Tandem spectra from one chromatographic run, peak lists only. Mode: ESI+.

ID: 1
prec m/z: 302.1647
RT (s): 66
|Peak m/z|intensity|
|:-:|:-:|
|85.020|181|
|98.999|130|
|113.057|172|
|125.066|167|
|129.051|1000|
|136.931|102|
|137.086|74|
|140.077|98|
|141.054|279|
|153.055|98|
|173.111|107|
|197.078|409|
|197.991|74|
|201.117|126|
|205.118|107|
|218.966|112|
|222.040|107|
|230.994|74|
|235.970|84|
|240.925|112|
|243.025|116|
|243.087|102|
|244.081|116|
|256.149|116|
|257.977|74|
|278.927|112|
|285.043|102|
|298.987|154|
|299.966|102|

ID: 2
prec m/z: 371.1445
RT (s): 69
|Peak m/z|intensity|
|:-:|:-:|
|141.021|106|
|148.040|59|
|159.029|128|
|160.074|730|
|160.845|64|
|177.972|61|
|178.086|1000|
|179.089|114|
|182.016|64|
|190.087|61|
|197.038|287|
|202.084|167|
|207.042|56|
|219.084|56|
|220.091|95|
|243.017|56|
|243.085|59|
|244.094|78|
|261.098|75|
|291.037|61|
|296.879|50|
|297.875|72|
|301.092|72|
|307.023|53|
|310.082|92|
|318.075|50|
|318.104|97|
|319.100|72|
|336.109|535|
|337.118|72|
|338.114|72|
|351.302|64|
|352.002|78|
|353.089|53|
|353.268|67|
|354.131|97|

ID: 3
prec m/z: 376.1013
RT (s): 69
|Peak m/z|intensity|
|:-:|:-:|
|138.085|70|
|148.055|73|
|149.057|836|
|177.037|61|
|178.071|56|
|199.023|123|
|200.068|1000|
|201.075|137|
|201.126|79|
|215.062|61|
|217.037|96|
|218.077|50|
|229.117|73|
|263.141|61|
|274.902|85|
|295.006|99|
|316.067|85|
|376.101|728|

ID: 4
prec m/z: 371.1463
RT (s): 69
|Peak m/z|intensity|
|:-:|:-:|
|85.025|71|
|158.059|91|
|160.073|449|
|161.071|108|
|176.067|74|
|177.899|57|
|178.085|1000|
|178.124|68|
|179.088|203|
|194.091|91|
|197.037|368|
|199.025|132|
|200.070|78|
|202.084|149|
|212.917|78|
|216.118|105|
|220.095|139|
|244.096|105|
|249.934|68|
|267.027|64|
|286.893|57|
|310.089|54|
|311.104|78|
|318.095|220|
|336.107|561|
|337.102|54|
|337.122|112|
|354.100|84|
|354.147|98|
|360.249|115|

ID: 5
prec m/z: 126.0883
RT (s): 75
|Peak m/z|intensity|
|:-:|:-:|
|84.958|208|
|98.053|81|
|126.088|1000|

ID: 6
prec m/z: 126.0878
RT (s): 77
|Peak m/z|intensity|
|:-:|:-:|
|84.955|338|
|99.042|155|
|126.089|1000|

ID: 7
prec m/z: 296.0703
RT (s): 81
|Peak m/z|intensity|
|:-:|:-:|
|88.035|40|
|130.046|391|
|137.069|25|
|166.995|23|
|167.026|1000|
|168.032|173|
|169.021|31|
|198.030|28|
|213.128|28|
|234.898|21|
|235.047|20|
|236.938|22|
|239.010|23|
|269.034|20|
|296.071|276|

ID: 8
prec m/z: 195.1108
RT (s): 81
|Peak m/z|intensity|
|:-:|:-:|
|118.868|62|
|120.041|58|
|128.958|53|
|153.023|111|
|153.051|403|
|164.940|65|
|172.940|47|
|177.093|53|
|177.964|36|
|178.095|82|
|180.906|47|
|190.956|58|
|195.108|1000|

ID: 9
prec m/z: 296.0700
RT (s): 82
|Peak m/z|intensity|
|:-:|:-:|
|84.039|25|
|130.027|31|
|130.048|367|
|131.052|26|
|167.026|1000|
|168.028|170|
|169.021|56|
|296.069|149|

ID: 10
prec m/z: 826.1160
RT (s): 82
|Peak m/z|intensity|
|:-:|:-:|
|146.062|45|
|188.068|174|
|205.068|23|
|205.095|212|
|206.103|49|
|227.079|37|
|366.153|25|
|390.110|24|
|431.172|25|
|456.053|22|
|621.510|34|
|622.029|1000|
|622.095|87|
|623.045|118|
|623.089|26|
|624.029|24|
|658.878|23|
|671.405|22|
|689.817|22|

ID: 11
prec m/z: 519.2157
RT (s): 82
|Peak m/z|intensity|
|:-:|:-:|
|142.939|54|
|146.064|86|
|147.052|75|
|188.049|47|
|188.071|1000|
|189.073|158|
|205.096|513|
|207.107|42|
|227.077|175|
|296.031|44|
|316.965|49|
|325.042|42|
|336.985|58|
|337.103|37|
|362.991|47|
|368.962|56|
|414.862|40|

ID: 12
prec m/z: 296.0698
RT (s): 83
|Peak m/z|intensity|
|:-:|:-:|
|130.047|184|
|131.052|22|
|167.025|1000|
|168.028|135|
|197.067|35|
|296.071|91|

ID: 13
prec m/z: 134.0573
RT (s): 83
|Peak m/z|intensity|
|:-:|:-:|
|106.059|27|
|132.043|27|
|134.058|1000|

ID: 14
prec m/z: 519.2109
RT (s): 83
|Peak m/z|intensity|
|:-:|:-:|
|118.063|59|
|132.040|234|
|146.057|109|
|177.037|78|
|188.070|914|
|189.072|170|
|205.097|1000|
|206.099|198|
|207.103|47|
|208.113|50|
|229.081|45|
|252.015|86|
|278.052|56|
|296.031|56|
|317.049|120|
|357.085|114|
|365.107|61|
|378.126|45|
|384.956|72|
|403.018|92|
|409.286|47|
|448.971|75|
|468.090|61|
|496.133|81|

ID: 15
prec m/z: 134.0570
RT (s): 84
|Peak m/z|intensity|
|:-:|:-:|
|105.032|31|
|106.059|18|
|116.048|13|
|134.058|1000|

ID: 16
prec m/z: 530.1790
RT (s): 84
|Peak m/z|intensity|
|:-:|:-:|
|120.961|51|
|134.055|29|
|143.072|33|
|146.059|75|
|147.058|42|
|160.090|26|
|170.054|33|
|188.018|26|
|188.069|600|
|189.073|118|
|205.069|93|
|205.097|1000|
|206.099|78|
|207.100|26|
|227.076|32|
|247.130|24|
|296.075|23|
|298.108|37|
|309.978|23|
|318.057|29|
|330.091|21|
|337.102|26|
|349.048|24|
|353.108|20|
|372.073|24|
|386.086|35|
|429.285|29|
|450.139|32|
|466.028|51|
|467.066|41|
|484.057|54|
|485.056|24|

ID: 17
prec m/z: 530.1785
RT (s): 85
|Peak m/z|intensity|
|:-:|:-:|
|115.051|53|
|136.927|67|
|144.081|61|
|146.055|73|
|188.068|961|
|189.077|170|
|194.012|56|
|205.044|56|
|205.097|1000|
|206.108|218|
|234.961|61|
|269.974|53|
|270.928|50|
|289.020|45|
|290.059|67|
|291.964|47|
|390.051|47|
|402.087|87|
|404.042|45|
|420.067|45|
|466.036|95|
|476.154|59|
|484.120|70|
|486.046|61|
|488.009|45|
|502.054|53|
|504.981|81|

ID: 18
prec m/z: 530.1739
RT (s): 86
|Peak m/z|intensity|
|:-:|:-:|
|136.048|79|
|146.058|103|
|157.049|90|
|157.101|97|
|186.010|97|
|188.033|55|
|188.070|562|
|189.073|162|
|197.071|90|
|205.098|1000|
|206.014|79|
|206.099|107|
|236.037|176|
|237.056|69|
|293.008|76|
|299.123|55|
|337.030|62|
|348.066|152|
|356.055|76|
|374.819|55|
|421.015|97|
|434.014|69|
|451.105|93|
|466.024|76|
|467.029|65|
|505.918|69|

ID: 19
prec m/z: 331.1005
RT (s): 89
|Peak m/z|intensity|
|:-:|:-:|
|102.088|22|
|148.965|22|
|149.020|20|
|149.057|1000|
|150.061|141|
|155.064|166|
|187.092|25|
|192.998|28|
|196.034|23|
|199.027|24|
|210.101|28|
|224.020|25|
|227.142|22|
|241.097|35|
|251.995|34|
|258.026|23|
|266.155|21|
|287.982|36|
|305.999|44|
|306.978|22|
|311.079|22|
|331.097|60|

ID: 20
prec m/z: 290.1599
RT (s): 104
|Peak m/z|intensity|
|:-:|:-:|
|85.024|60|
|101.019|39|
|129.052|103|
|130.050|7|
|144.096|15|
|147.064|24|
|185.043|54|
|186.048|7|
|231.087|44|
|232.090|5|
|290.160|1000|

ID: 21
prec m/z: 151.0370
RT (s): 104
|Peak m/z|intensity|
|:-:|:-:|
|80.986|60|
|100.021|51|
|128.019|111|
|132.002|35|
|149.059|35|
|151.038|1000|

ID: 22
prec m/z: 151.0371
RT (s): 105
|Peak m/z|intensity|
|:-:|:-:|
|86.030|106|
|110.972|50|
|119.015|71|
|128.018|145|
|151.036|1000|

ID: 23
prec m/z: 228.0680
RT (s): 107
|Peak m/z|intensity|
|:-:|:-:|
|103.053|21|
|117.961|27|
|121.061|17|
|122.055|38|
|137.081|18|
|146.959|22|
|149.057|19|
|150.053|138|
|151.035|14|
|152.040|14|
|163.053|18|
|163.938|15|
|176.130|19|
|176.991|22|
|180.053|15|
|181.073|125|
|181.949|21|
|183.147|17|
|186.951|40|
|198.073|94|
|199.085|21|
|217.070|26|
|228.069|1000|

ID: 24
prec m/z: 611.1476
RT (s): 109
|Peak m/z|intensity|
|:-:|:-:|
|135.053|51|
|149.081|77|
|252.114|35|
|253.117|35|
|268.111|168|
|269.110|52|
|282.122|22|
|283.131|485|
|284.134|284|
|284.203|29|
|286.972|22|
|314.006|21|
|314.100|125|
|315.097|22|
|315.914|29|
|316.135|19|
|337.106|19|
|338.112|19|
|355.076|31|
|356.089|25|
|365.015|20|
|377.995|19|
|380.102|27|
|435.112|40|
|436.125|44|
|444.027|24|
|444.142|146|
|445.145|56|
|459.154|31|
|490.128|402|
|491.127|120|
|492.122|37|
|504.451|19|
|509.274|23|
|558.056|19|
|611.149|1000|

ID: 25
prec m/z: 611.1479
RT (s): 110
|Peak m/z|intensity|
|:-:|:-:|
|135.054|45|
|149.078|40|
|151.089|13|
|152.101|17|
|164.924|15|
|182.063|17|
|211.090|18|
|223.081|18|
|240.103|24|
|264.111|23|
|265.124|13|
|268.108|100|
|269.113|69|
|282.124|25|
|283.053|14|
|283.131|526|
|283.169|16|
|284.134|142|
|285.142|22|
|296.851|19|
|314.097|47|
|338.103|24|
|374.942|17|
|435.108|73|
|435.171|16|
|444.143|142|
|445.154|32|
|459.126|16|
|459.172|44|
|469.967|13|
|477.990|14|
|490.130|333|
|491.062|16|
|491.132|118|
|493.139|17|
|611.147|1000|

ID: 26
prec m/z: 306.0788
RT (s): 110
|Peak m/z|intensity|
|:-:|:-:|
|85.023|398|
|97.063|31|
|99.005|59|
|103.036|50|
|113.020|346|
|117.014|37|
|122.020|32|
|125.057|68|
|131.031|193|
|135.051|338|
|136.057|75|
|136.074|115|
|141.013|28|
|142.023|45|
|148.061|246|
|149.082|131|
|159.025|278|
|218.062|50|
|238.096|80|
|240.117|84|
|243.167|38|
|252.111|119|
|253.119|67|
|254.129|60|
|256.125|33|
|264.111|58|
|265.116|37|
|266.090|52|
|267.098|41|
|268.109|828|
|269.112|148|
|282.122|149|
|283.133|1000|
|284.133|218|
|285.112|84|
|304.172|207|

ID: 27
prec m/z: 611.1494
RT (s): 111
|Peak m/z|intensity|
|:-:|:-:|
|135.053|50|
|148.059|42|
|182.060|38|
|183.065|13|
|264.117|14|
|265.119|15|
|268.109|125|
|269.117|13|
|282.128|37|
|283.131|546|
|283.167|30|
|284.136|74|
|286.157|13|
|314.094|91|
|315.102|23|
|316.091|14|
|337.102|20|
|338.113|20|
|369.191|16|
|373.989|15|
|404.866|15|
|425.886|14|
|435.118|28|
|444.139|120|
|445.148|33|
|452.887|15|
|459.164|39|
|490.129|384|
|491.135|56|
|493.129|15|
|493.934|17|
|498.988|14|
|514.549|17|
|515.983|19|
|551.029|14|
|611.149|1000|

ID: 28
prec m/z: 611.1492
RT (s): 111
|Peak m/z|intensity|
|:-:|:-:|
|126.046|16|
|238.090|14|
|254.134|16|
|266.119|13|
|268.104|61|
|269.111|35|
|282.130|23|
|283.130|478|
|283.910|13|
|284.136|103|
|285.107|15|
|285.142|20|
|314.092|84|
|315.094|14|
|338.110|17|
|372.942|15|
|381.897|14|
|384.813|14|
|394.077|18|
|417.039|14|
|420.109|16|
|425.889|17|
|427.226|14|
|435.118|24|
|436.135|13|
|440.408|14|
|444.141|91|
|445.136|50|
|446.145|21|
|459.161|22|
|490.045|25|
|490.129|336|
|491.132|133|
|533.435|13|
|573.176|20|
|611.147|1000|

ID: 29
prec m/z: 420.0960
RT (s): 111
|Peak m/z|intensity|
|:-:|:-:|
|83.016|63|
|134.985|66|
|135.067|61|
|136.081|58|
|150.055|107|
|163.062|97|
|174.130|58|
|181.072|1000|
|182.076|41|
|183.082|58|
|214.935|73|
|244.065|995|
|245.061|167|
|246.067|61|
|304.868|51|
|313.196|49|
|330.091|53|
|356.105|44|
|356.318|51|
|357.104|279|
|358.102|75|
|359.017|49|
|383.962|51|
|389.083|73|
|420.100|219|

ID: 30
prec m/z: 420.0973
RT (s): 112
|Peak m/z|intensity|
|:-:|:-:|
|122.056|67|
|135.052|31|
|150.052|44|
|151.055|80|
|163.061|74|
|166.047|36|
|180.092|26|
|181.072|1000|
|181.125|30|
|182.068|56|
|212.087|46|
|223.123|26|
|226.738|31|
|230.928|38|
|241.111|48|
|244.020|30|
|244.061|475|
|245.064|48|
|246.066|26|
|259.029|36|
|290.923|31|
|356.898|38|
|357.106|354|
|358.097|38|
|367.848|36|
|380.018|39|
|383.359|39|
|395.096|31|
|396.887|31|
|417.881|39|
|420.095|210|

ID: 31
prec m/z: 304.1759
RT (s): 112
|Peak m/z|intensity|
|:-:|:-:|
|85.025|69|
|97.026|88|
|103.034|66|
|116.010|110|
|123.112|60|
|125.055|240|
|135.052|265|
|137.095|66|
|141.014|69|
|142.016|98|
|143.024|73|
|143.072|170|
|148.062|123|
|149.080|107|
|159.026|309|
|162.029|98|
|203.100|69|
|227.092|82|
|228.091|148|
|228.152|85|
|240.030|120|
|244.043|117|
|254.129|82|
|266.095|76|
|268.106|508|
|269.121|180|
|280.893|91|
|283.105|132|
|283.132|293|
|284.131|177|
|285.094|66|
|285.983|60|
|288.898|69|
|300.927|69|
|302.102|69|
|304.178|1000|

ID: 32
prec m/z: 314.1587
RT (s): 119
|Peak m/z|intensity|
|:-:|:-:|
|105.030|128|
|125.058|54|
|128.070|45|
|133.081|32|
|135.060|28|
|141.123|40|
|142.939|45|
|144.106|37|
|149.057|1000|
|150.060|51|
|152.055|37|
|153.047|38|
|172.926|32|
|209.084|28|
|210.077|69|
|211.979|42|
|224.025|32|
|228.066|49|
|254.759|40|
|255.087|71|
|259.053|63|
|266.040|29|
|291.024|34|
|296.110|34|
|312.101|57|
|312.160|28|
|314.160|303|

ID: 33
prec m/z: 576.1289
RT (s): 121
|Peak m/z|intensity|
|:-:|:-:|
|174.020|29|
|180.062|23|
|192.031|56|
|210.044|77|
|211.049|22|
|218.016|48|
|236.024|133|
|237.024|23|
|254.033|121|
|255.037|21|
|309.093|30|
|327.103|45|
|328.105|21|
|345.112|60|
|353.082|23|
|371.091|27|
|397.072|506|
|398.074|140|
|399.086|28|
|415.083|1000|
|416.084|232|
|417.081|48|
|419.069|25|
|433.093|26|

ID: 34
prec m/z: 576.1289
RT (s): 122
|Peak m/z|intensity|
|:-:|:-:|
|105.026|23|
|174.022|80|
|180.067|90|
|192.030|63|
|196.021|20|
|204.065|23|
|210.043|113|
|218.011|35|
|236.023|150|
|254.030|84|
|309.086|24|
|327.102|84|
|328.103|37|
|345.108|40|
|353.080|34|
|354.085|21|
|358.069|24|
|371.090|75|
|397.073|523|
|398.071|52|
|399.073|32|
|415.081|1000|
|416.088|219|
|417.086|44|
|419.075|37|
|433.086|20|
|453.045|20|
|454.524|20|

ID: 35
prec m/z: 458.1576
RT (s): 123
|Peak m/z|intensity|
|:-:|:-:|
|267.101|70|
|281.108|46|
|282.125|1000|
|283.129|181|
|284.139|28|
|399.085|34|
|415.082|44|
|458.158|834|

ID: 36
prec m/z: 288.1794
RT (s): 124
|Peak m/z|intensity|
|:-:|:-:|
|85.024|72|
|85.058|199|
|105.029|77|
|106.034|107|
|127.072|61|
|141.080|79|
|145.044|56|
|145.086|49|
|155.040|54|
|167.096|51|
|175.104|41|
|180.066|59|
|193.034|46|
|203.067|64|
|205.084|64|
|210.051|79|
|211.093|54|
|228.052|61|
|229.109|95|
|254.039|153|
|261.094|46|
|268.126|46|
|286.072|41|
|288.183|1000|

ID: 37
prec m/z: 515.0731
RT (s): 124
|Peak m/z|intensity|
|:-:|:-:|
|135.051|32|
|136.072|39|
|149.081|81|
|254.127|47|
|268.105|110|
|269.105|34|
|282.123|352|
|283.132|330|
|284.136|44|
|285.118|32|
|314.096|129|
|315.107|29|
|335.098|53|
|337.104|293|
|338.106|72|
|348.063|46|
|363.088|82|
|394.054|138|
|435.116|1000|
|436.119|332|
|437.110|94|
|438.125|28|
|504.479|21|
|515.072|120|

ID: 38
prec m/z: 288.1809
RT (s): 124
|Peak m/z|intensity|
|:-:|:-:|
|85.023|30|
|85.047|34|
|86.093|34|
|86.991|30|
|117.072|37|
|126.017|38|
|147.071|28|
|164.032|30|
|181.082|23|
|186.058|32|
|193.082|31|
|223.052|35|
|223.102|38|
|229.102|133|
|233.130|27|
|255.040|22|
|270.181|24|
|288.180|1000|

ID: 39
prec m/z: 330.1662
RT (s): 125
|Peak m/z|intensity|
|:-:|:-:|
|86.094|67|
|89.057|72|
|96.077|47|
|105.029|47|
|106.047|128|
|116.070|70|
|130.065|49|
|146.055|65|
|149.031|45|
|149.058|1000|
|150.059|74|
|152.069|141|
|153.072|72|
|165.050|56|
|171.076|56|
|177.041|43|
|183.114|74|
|191.107|49|
|197.127|166|
|213.073|38|
|219.135|54|
|225.123|101|
|235.024|56|
|245.873|94|
|251.948|67|
|263.983|49|
|265.994|74|
|268.114|43|
|270.943|67|
|281.986|61|
|297.954|38|
|311.160|45|
|312.095|40|
|313.041|56|
|328.028|157|
|328.189|81|

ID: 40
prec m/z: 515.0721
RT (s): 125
|Peak m/z|intensity|
|:-:|:-:|
|88.035|22|
|129.096|25|
|135.053|30|
|148.062|55|
|149.086|21|
|215.017|29|
|254.124|22|
|268.108|55|
|269.112|43|
|282.125|236|
|283.131|221|
|284.140|24|
|314.097|77|
|333.118|20|
|337.104|195|
|338.111|23|
|348.060|63|
|349.063|25|
|363.090|55|
|364.091|33|
|394.052|72|
|395.049|25|
|435.052|21|
|435.116|1000|
|436.120|220|
|437.120|37|
|471.050|22|
|487.922|22|
|498.256|21|
|504.983|21|
|512.995|23|
|515.074|69|

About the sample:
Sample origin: Homo sapiens
Instrument: maXis
Material: urine
Clinical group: healthy
Title: DrugMetabolism
Keywords: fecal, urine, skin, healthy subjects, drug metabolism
